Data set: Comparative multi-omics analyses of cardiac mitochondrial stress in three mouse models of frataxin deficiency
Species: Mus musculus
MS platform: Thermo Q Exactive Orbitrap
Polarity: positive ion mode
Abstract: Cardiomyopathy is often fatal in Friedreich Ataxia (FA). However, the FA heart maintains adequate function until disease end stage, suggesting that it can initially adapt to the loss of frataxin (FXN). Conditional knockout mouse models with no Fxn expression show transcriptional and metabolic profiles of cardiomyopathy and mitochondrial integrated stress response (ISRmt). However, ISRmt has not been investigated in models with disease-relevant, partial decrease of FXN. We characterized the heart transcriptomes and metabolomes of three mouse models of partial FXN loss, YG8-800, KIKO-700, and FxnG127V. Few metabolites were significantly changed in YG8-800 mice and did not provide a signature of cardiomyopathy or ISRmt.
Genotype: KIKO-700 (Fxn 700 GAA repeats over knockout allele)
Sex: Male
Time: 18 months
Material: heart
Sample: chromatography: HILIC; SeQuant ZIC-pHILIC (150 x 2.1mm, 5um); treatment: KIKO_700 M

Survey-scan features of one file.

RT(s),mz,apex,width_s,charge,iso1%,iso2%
393,227.081,5.7e4,22,-,-,-
393,247.064,4.7e4,19,-,-,-
393,258.025,3.8e4,17,-,-,-
393,183.073,3.7e4,21,-,-,-
393,263.041,2.6e4,8,-,-,-
393,199.108,2.6e4,22,-,-,-
393,206.037,2.5e4,9,-,-,-
393,179.082,2.4e4,45,-,-,-
395,225.084,3.2e5,24,-,-,-
395,244.089,2.1e5,19,1,17,-
395,244.035,1.4e5,19,-,-,-
395,181.039,8.9e4,18,-,-,-
395,122.547,8.4e4,9,-,-,-
395,164.067,7.8e4,57,-,-,-
395,217.017,6.9e4,16,-,-,-
395,239.051,4.7e4,17,-,-,-
395,144.107,4.0e4,10,-,-,-
395,162.055,3.7e4,30,-,-,-
395,191.082,3.2e4,28,-,-,-
395,219.014,2.9e4,9,-,-,-
395,138.091,2.7e4,37,-,-,-
395,163.087,2.7e4,32,-,-,-
395,406.164,2.6e4,7,-,-,-
396,182.081,1.7e5,16,-,-,-
396,200.128,1.5e5,24,-,-,-
396,206.048,1.1e5,14,-,-,-
396,225.034,8.0e4,14,-,-,-
396,186.054,7.4e4,22,-,-,-
396,139.123,6.2e4,88,-,-,-
396,220.045,5.7e4,17,-,-,-
396,205.040,4.1e4,18,-,-,-
396,140.071,3.6e4,19,-,-,-
396,182.058,3.5e4,13,-,-,-
396,260.055,3.3e4,21,-,-,-
396,228.058,3.2e4,14,-,-,-
396,123.092,2.8e4,33,-,-,-
397,112.051,2.7e5,18,-,-,-
397,120.102,5.3e4,16,-,-,-
397,114.062,3.9e4,30,-,-,-
397,154.061,3.6e4,36,-,-,-
397,146.060,3.2e4,31,-,-,-
397,153.102,3.0e4,35,-,-,-
397,222.043,2.8e4,19,-,-,-
397,300.035,2.5e4,13,-,-,-
397,238.988,2.4e4,16,-,-,-
399,250.080,9.1e4,16,-,-,-
399,228.098,8.5e4,17,-,-,-
399,286.151,5.2e4,13,-,-,-
399,148.994,4.8e4,23,-,-,-
399,229.136,4.1e4,10,-,-,-
399,266.006,2.8e4,14,-,-,-
399,207.124,2.7e4,25,-,-,-
399,172.133,2.5e4,16,-,-,-
399,265.139,2.5e4,17,-,-,-
399,196.993,2.4e4,10,-,-,-
399,155.045,2.4e4,14,-,-,-
400,189.123,3.1e4,18,-,-,-
400,224.980,3.0e4,12,-,-,-
400,760.220,2.5e4,9,-,-,-
401,247.004,7.8e4,19,-,-,-
401,180.102,6.6e4,17,-,-,-
401,148.060,4.2e4,27,-,-,-
401,274.140,4.0e4,9,-,-,-
401,330.091,3.5e4,8,-,-,-
401,80.948,3.3e4,21,-,-,-
401,353.087,3.2e4,5,-,-,-
401,329.006,3.1e4,15,-,-,-
401,297.991,2.8e4,21,-,-,-
401,375.057,2.8e4,13,-,-,-
401,206.139,2.6e4,12,-,-,-
401,198.011,2.4e4,14,-,-,-
403,172.116,3.4e4,31,-,-,-
403,169.061,2.6e4,21,-,-,-
404,162.076,2.4e5,13,-,-,-
404,256.097,1.5e5,9,1,15,-
404,194.103,1.4e5,12,-,-,-
404,293.055,1.4e5,14,-,-,-
404,244.112,1.0e5,10,-,-,-
404,328.223,7.5e4,15,-,-,-
404,284.147,3.9e4,9,-,-,-
404,217.068,3.4e4,10,-,-,-
404,204.995,3.4e4,27,-,-,-
404,177.066,3.2e4,31,-,-,-
404,150.078,3.1e4,27,-,-,-
404,373.322,3.1e4,28,-,-,-
404,152.057,3.0e4,32,-,-,-
404,146.981,3.0e4,13,-,-,-
404,371.014,2.4e4,10,-,-,-
405,144.081,2.3e5,10,1,16,-
405,178.123,1.8e5,44,-,-,-
405,146.165,1.3e5,31,-,-,-
405,141.066,9.6e4,22,-,-,-
405,176.140,8.9e4,30,-,-,-
405,107.967,7.3e4,26,-,-,-
405,164.092,7.2e4,12,-,-,-
405,90.091,6.9e4,92,-,-,-
405,270.059,5.7e4,12,-,-,-
405,100.039,5.2e4,33,-,-,-
405,110.060,4.6e4,40,-,-,-
405,203.223,4.6e4,32,-,-,-
405,312.192,4.4e4,30,-,-,-
405,161.071,4.3e4,35,-,-,-
405,172.120,4.1e4,8,-,-,-
405,120.076,3.5e4,5,-,-,-
405,108.081,3.4e4,30,-,-,-
405,181.020,3.3e4,31,-,-,-
405,153.077,3.2e4,32,-,-,-
405,292.053,3.1e4,12,-,-,-
405,179.054,3.0e4,22,-,-,-
405,316.223,2.9e4,9,-,-,-
405,201.124,2.6e4,19,-,-,-
405,322.006,2.5e4,13,-,-,-
405,200.997,2.4e4,33,-,-,-
406,118.065,2.3e5,12,-,-,-
406,255.091,1.2e5,9,-,-,-
406,277.077,8.6e4,10,-,-,-
406,134.129,5.4e4,9,-,-,-
406,428.048,3.5e4,6,-,-,-
406,220.118,3.5e4,26,-,-,-
406,170.081,3.5e4,13,-,-,-
406,320.207,3.4e4,8,-,-,-
406,187.108,3.1e4,36,-,-,-
406,473.097,3.0e4,5,-,-,-
406,364.017,3.0e4,19,-,-,-
406,107.049,3.0e4,9,-,-,-
406,295.028,3.0e4,10,-,-,-
406,337.056,3.0e4,12,-,-,-
406,148.076,2.9e4,10,-,-,-
406,160.097,2.8e4,27,-,-,-
406,145.134,2.6e4,73,-,-,-
406,148.982,2.5e4,9,-,-,-
408,210.050,3.5e5,14,1,9,-
408,304.223,2.7e5,13,1,16,-
408,264.054,1.7e5,10,-,-,-
408,286.086,1.1e5,10,-,-,-
408,190.086,9.4e4,13,-,-,-
408,368.039,9.2e4,10,-,-,-
408,391.094,8.7e4,13,-,-,-
408,149.060,8.5e4,17,-,-,-
408,103.054,8.2e4,9,-,-,-
408,185.092,8.2e4,13,-,-,-
408,192.102,7.3e4,9,-,-,-
408,334.081,7.1e4,13,-,-,-
408,369.112,7.1e4,8,-,-,-
408,410.139,6.8e4,8,-,-,-
408,98.058,6.3e4,11,-,-,-
408,167.084,6.0e4,8,-,-,-
408,136.022,5.8e4,78,-,-,-
408,131.049,5.7e4,12,-,-,-
408,144.982,5.5e4,8,-,-,-
408,239.019,5.3e4,17,-,-,-
408,85.028,5.1e4,8,-,-,-
408,398.113,4.3e4,10,-,-,-
408,245.060,3.6e4,10,-,-,-
408,379.994,3.1e4,17,-,-,-
408,563.191,2.8e4,5,-,-,-
408,165.066,2.6e4,26,-,-,-
408,212.103,2.6e4,8,-,-,-
409,207.113,2.2e5,14,-,-,-
409,289.104,1.8e5,13,1,20,12
409,327.063,1.4e5,13,-,-,-
409,286.037,1.3e5,14,-,-,-
409,311.085,1.3e5,13,1,30,-
409,305.081,1.0e5,13,-,-,-
409,193.155,7.1e4,10,-,-,-
409,180.979,6.2e4,31,-,-,-
409,352.062,5.9e4,12,-,-,-
409,248.077,5.6e4,10,-,-,-
409,323.040,5.3e4,31,-,-,-
409,147.055,4.2e4,30,-,-,-
409,171.138,3.8e4,33,-,-,-
409,166.077,3.4e4,12,-,-,-
409,181.097,3.4e4,27,-,-,-
409,149.023,3.4e4,44,-,-,-
409,226.074,2.6e4,10,-,-,-
409,294.228,2.4e4,22,-,-,-
410,263.032,4.3e4,18,-,-,-
410,297.007,4.0e4,22,-,-,-
410,332.164,3.5e4,5,-,-,-
412,156.077,7.2e4,30,-,-,-
412,330.037,6.6e4,14,-,-,-
412,214.091,5.1e4,21,-,-,-
412,304.008,4.2e4,20,-,-,-
412,184.003,4.2e4,38,-,-,-
413,262.982,1.1e5,26,-,-,-
413,226.048,1.0e5,28,-,-,-
413,183.024,5.4e4,16,-,-,-
413,148.097,5.3e4,33,-,-,-
413,169.097,4.6e4,18,-,-,-
414,204.153,1.8e5,18,-,-,-
414,116.107,1.8e5,23,-,-,-
414,185.165,9.8e4,83,-,-,-
415,279.191,3.2e5,9,-,-,-
415,118.123,1.8e5,18,-,-,-
415,225.030,1.5e5,23,-,-,-
415,204.186,1.2e5,8,-,-,-
415,149.071,8.2e4,8,-,-,-
415,318.078,7.0e4,13,-,-,-
415,209.052,4.3e4,14,-,-,-
417,102.091,1.9e5,8,-,-,-
417,433.274,1.5e5,15,-,-,-
417,308.108,8.8e4,13,-,-,-
417,132.107,8.6e4,8,-,-,-
417,179.995,6.2e4,33,-,-,-
418,242.079,2.1e5,13,-,-,-
418,429.221,1.9e5,8,-,-,-
418,128.954,1.5e5,33,-,-,-
418,204.833,1.3e5,15,-,-,-
418,302.091,1.2e5,13,-,-,-
418,100.039,3.0e4,8,-,-,-
419,293.079,3.1e5,11,-,-,-
419,271.097,3.0e5,10,-,-,-
419,132.097,1.3e5,9,-,-,-
419,632.337,1.1e5,8,-,-,-
419,444.271,1.1e5,9,-,-,-
419,364.152,1.1e5,8,-,-,-
419,208.058,1.1e5,11,-,-,-
419,334.055,1.0e5,11,-,-,-
420,255.119,3.3e5,13,-,-,-
420,342.170,1.8e5,9,-,-,-
420,176.066,1.7e5,9,-,-,-
420,162.112,4.1e4,18,-,-,-
422,167.032,3.0e5,14,-,-,-
422,184.064,2.7e5,15,-,-,-
422,343.118,2.7e5,16,-,-,-
422,277.101,2.1e5,13,-,-,-
422,100.112,1.4e5,18,-,-,-
422,418.224,1.1e5,5,-,-,-
422,133.099,7.6e4,10,-,-,-
422,345.187,7.5e4,5,-,-,-
422,257.117,4.1e4,10,-,-,-
423,182.049,3.3e5,14,-,-,-
423,207.130,2.9e5,16,-,-,-
423,204.049,1.2e5,18,-,-,-
423,193.155,8.0e4,11,-,-,-
423,124.052,2.9e4,10,-,-,-
424,286.114,9.2e4,15,-,-,-
424,156.077,7.2e4,12,-,-,-
424,252.102,3.7e4,12,-,-,-
424,504.156,2.4e4,5,-,-,-
425,130.086,3.0e5,31,-,-,-
425,313.052,2.5e5,26,-,-,-
425,132.107,1.2e5,11,-,-,-
425,146.060,2.4e4,9,-,-,-
428,186.113,3.2e5,14,1,17,-
428,142.123,6.9e4,12,-,-,-
428,197.137,6.3e4,9,-,-,-
428,641.141,2.9e4,12,-,-,-
428,582.136,2.4e4,15,-,-,-
429,257.147,3.1e5,12,1,8,-
429,137.040,2.7e5,7,-,-,-
429,433.082,8.0e4,25,-,-,-
429,657.119,6.6e4,17,-,-,-
429,393.107,6.3e4,19,-,-,-
429,638.112,5.5e4,14,-,-,-
429,264.082,4.4e4,16,-,-,-
430,137.040,3.3e5,9,-,-,-
430,635.138,2.4e5,17,-,-,-
430,119.035,1.3e5,6,-,-,-
430,257.081,7.2e4,10,-,-,-
430,209.092,6.9e4,11,-,-,-
430,843.197,5.4e4,12,-,-,-
430,759.223,4.7e4,14,-,-,-
430,610.185,4.4e4,17,-,-,-
430,532.163,4.4e4,16,-,-,-
432,137.050,3.0e5,14,-,-,-
432,139.050,2.1e5,19,-,-,-
432,526.146,1.0e5,15,-,-,-
432,303.192,7.2e4,9,-,-,-
432,354.285,7.1e4,64,-,-,-
432,179.064,6.6e4,7,-,-,-
432,333.110,6.3e4,11,-,-,-
433,235.166,3.0e5,9,-,-,-
433,299.092,1.1e5,15,-,-,-
433,181.064,1.0e5,12,-,-,-
433,409.086,1.0e5,20,-,-,-
433,794.227,9.8e4,7,-,-,-
433,154.073,7.1e4,12,-,-,-
433,177.137,4.8e4,9,-,-,-
433,334.102,4.8e4,14,-,-,-
433,644.129,4.6e4,17,-,-,-
433,480.176,4.5e4,17,-,-,-
433,260.063,4.5e4,7,-,-,-
433,111.092,3.6e4,12,-,-,-
434,196.134,3.3e5,35,-,-,-
434,156.042,2.0e5,11,-,-,-
434,311.127,1.9e5,11,-,-,-
434,202.108,1.7e5,14,-,-,-
434,346.234,1.3e5,14,-,-,-
434,160.062,1.3e5,14,-,-,-
434,367.056,1.2e5,22,-,-,-
434,636.140,8.7e4,11,-,-,-
434,422.102,7.8e4,10,-,-,-
434,690.184,7.0e4,12,-,-,-
434,118.094,6.1e4,7,-,-,-
434,778.249,5.9e4,10,-,-,-
434,548.154,5.3e4,11,-,-,-
434,364.246,4.9e4,9,-,-,-
434,800.236,4.5e4,6,-,-,-
434,169.097,4.2e4,11,-,-,-
434,153.139,3.9e4,9,-,-,-
434,171.138,3.7e4,12,-,-,-
434,75.055,2.4e4,10,-,-,-
434,827.229,2.4e4,10,-,-,-
435,575.126,2.4e5,15,-,-,-
435,270.085,2.4e5,16,-,-,-
435,581.133,1.5e5,20,-,-,-
435,136.076,1.3e5,31,-,-,-
435,119.035,1.2e5,9,-,-,-
435,390.162,1.0e5,16,-,-,-
435,184.097,9.6e4,11,-,-,-
435,372.152,8.8e4,11,-,-,-
435,152.107,8.3e4,26,-,-,-
435,510.183,7.5e4,9,-,-,-
435,502.159,6.8e4,15,-,-,-
435,243.134,4.6e4,6,-,-,-
435,259.191,4.3e4,9,-,-,-
435,222.050,2.7e4,7,-,-,-
435,83.057,2.4e4,11,-,-,-
436,159.028,1.7e5,21,-,-,-
436,619.160,1.4e5,16,1,38,-
436,556.143,1.0e5,15,2,92,-
436,427.078,9.2e4,22,-,-,-
436,365.229,6.4e4,7,-,-,-
436,824.225,5.3e4,6,2,72,-
436,117.102,4.7e4,89,-,-,-
436,128.082,4.3e4,76,-,-,-
436,430.065,4.0e4,11,-,-,-
436,682.194,4.0e4,7,-,-,-
436,348.071,3.5e4,25,-,-,-
436,394.103,3.0e4,17,-,-,-
436,510.166,2.9e4,10,-,-,-
438,392.105,2.5e5,22,-,-,-
438,314.146,1.4e5,14,-,-,-
438,228.233,9.4e4,36,-,-,-
438,304.176,7.4e4,98,-,-,-
438,351.079,6.3e4,12,-,-,-
438,849.214,5.9e4,10,-,-,-
438,690.685,5.7e4,9,-,-,-
438,140.082,5.3e4,77,-,-,-
438,382.148,4.9e4,10,-,-,-
438,200.055,4.7e4,10,-,-,-
438,411.100,4.6e4,12,-,-,-
438,276.040,3.6e4,5,-,-,-
438,147.092,3.5e4,14,-,-,-
439,449.060,1.8e5,25,-,-,-
439,292.067,1.1e5,20,-,-,-
439,400.183,6.8e4,12,-,-,-
439,255.091,5.4e4,21,-,-,-
439,576.128,4.4e4,12,-,-,-
439,72.766,3.1e4,15,-,-,-
439,110.035,3.1e4,12,-,-,-
439,136.040,3.0e4,93,-,-,-
439,195.088,3.0e4,56,-,-,-
440,87.100,6.4e4,13,-,-,-
440,189.076,4.1e4,14,-,-,-
440,138.030,3.5e4,11,-,-,-
441,270.131,2.3e5,11,1,14,-
441,132.098,6.6e4,8,-,-,-
441,504.155,5.1e4,10,-,-,-
441,288.229,3.9e4,6,-,-,-
441,133.099,3.4e4,13,-,-,-
443,249.147,2.2e5,13,-,-,-
443,293.079,1.2e5,10,-,-,-
443,423.135,9.0e4,10,-,-,-
443,132.106,8.4e4,14,-,-,-
443,132.107,7.8e4,10,-,-,-
443,223.053,4.7e4,37,-,-,-
443,176.136,4.7e4,13,-,-,-
443,134.106,4.3e4,10,-,-,-
443,172.170,4.1e4,8,-,-,-
443,161.092,3.7e4,14,-,-,-
443,174.124,3.5e4,10,-,-,-
443,114.070,3.1e4,38,-,-,-
443,452.034,2.8e4,5,-,-,-
444,430.157,2.9e5,15,1,17,-
444,255.119,1.6e5,14,-,-,-
444,248.170,1.3e5,76,-,-,-
444,376.048,6.1e4,13,-,-,-
444,349.029,4.8e4,8,-,-,-
444,520.133,4.2e4,9,-,-,-
444,119.061,4.1e4,77,-,-,-
444,197.137,3.8e4,15,-,-,-
444,200.997,3.2e4,56,-,-,-
444,113.035,2.7e4,59,-,-,-
444,123.040,2.6e4,22,-,-,-
445,271.097,1.2e5,9,-,-,-
445,212.128,8.9e4,22,-,-,-
445,132.097,7.8e4,13,-,-,-
445,133.072,4.0e4,15,-,-,-
445,127.062,3.2e4,77,-,-,-
445,172.097,2.9e4,27,-,-,-
445,157.109,2.6e4,21,-,-,-
445,185.059,2.6e4,47,-,-,-
447,277.101,9.1e4,13,-,-,-
447,112.040,5.8e4,108,-,-,-
447,334.055,5.5e4,10,-,-,-
447,213.160,5.4e4,84,-,-,-
447,225.197,3.6e4,80,-,-,-
447,172.133,2.6e4,15,-,-,-
